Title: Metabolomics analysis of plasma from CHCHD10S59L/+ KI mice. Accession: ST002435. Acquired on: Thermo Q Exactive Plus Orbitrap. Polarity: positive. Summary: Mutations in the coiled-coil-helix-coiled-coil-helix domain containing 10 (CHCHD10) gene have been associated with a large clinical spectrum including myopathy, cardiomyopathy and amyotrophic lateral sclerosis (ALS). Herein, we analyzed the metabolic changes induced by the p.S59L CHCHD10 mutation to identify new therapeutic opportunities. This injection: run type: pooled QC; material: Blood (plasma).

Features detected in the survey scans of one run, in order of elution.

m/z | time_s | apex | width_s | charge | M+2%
211.114 | 85 | 1.5e6 | 5 | - | -
157.106 | 85 | 1.0e6 | 11 | - | -
60.045 | 85 | 8.2e5 | 17 | - | -
193.144 | 85 | 5.6e5 | 5 | - | -
253.088 | 85 | 5.3e5 | 3 | - | -
127.076 | 85 | 8.8e5 | 7 | - | -
170.177 | 85 | 7.3e5 | 6 | - | -
233.101 | 85 | 6.3e5 | 5 | - | -
409.190 | 85 | 9.5e5 | 4 | - | -
305.223 | 85 | 5.7e5 | 6 | - | -
188.071 | 85 | 5.6e5 | 4 | - | -
196.095 | 85 | 5.0e5 | 4 | - | -
289.181 | 85 | 5.0e5 | 5 | - | -
174.113 | 85 | 3.3e6 | 11 | 1 | -
128.107 | 85 | 2.4e6 | 11 | - | -
283.130 | 85 | 1.5e6 | 8 | - | -
244.119 | 85 | 4.9e5 | 3 | - | -
233.187 | 86 | 2.1e6 | 7 | - | -
144.102 | 86 | 1.8e6 | 7 | - | -
131.050 | 86 | 1.1e6 | 6 | - | -
258.098 | 86 | 8.6e5 | 6 | - | -
615.187 | 86 | 7.5e5 | 5 | - | -
801.305 | 86 | 5.5e5 | 3 | - | -
481.283 | 86 | 1.3e6 | 5 | - | -
212.129 | 86 | 1.1e6 | 20 | - | -
462.269 | 86 | 6.0e5 | 5 | - | -
789.285 | 86 | 5.4e5 | 3 | - | -
614.183 | 86 | 2.4e6 | 5 | - | -
516.300 | 86 | 1.7e6 | 4 | 1 | -
207.039 | 86 | 6.0e5 | 2 | - | -
125.016 | 86 | 5.4e5 | 11 | - | -
498.290 | 87 | 2.1e6 | 5 | 1 | -
205.042 | 87 | 1.7e6 | 3 | - | -
138.092 | 87 | 8.9e5 | 11 | - | -
379.215 | 87 | 7.5e5 | 3 | - | -
136.112 | 87 | 6.7e5 | 17 | - | -
533.327 | 87 | 2.7e6 | 5 | 1 | -
142.087 | 87 | 1.6e6 | 11 | - | -
177.047 | 87 | 7.7e5 | 3 | - | -
86.097 | 87 | 6.1e5 | 7 | - | -
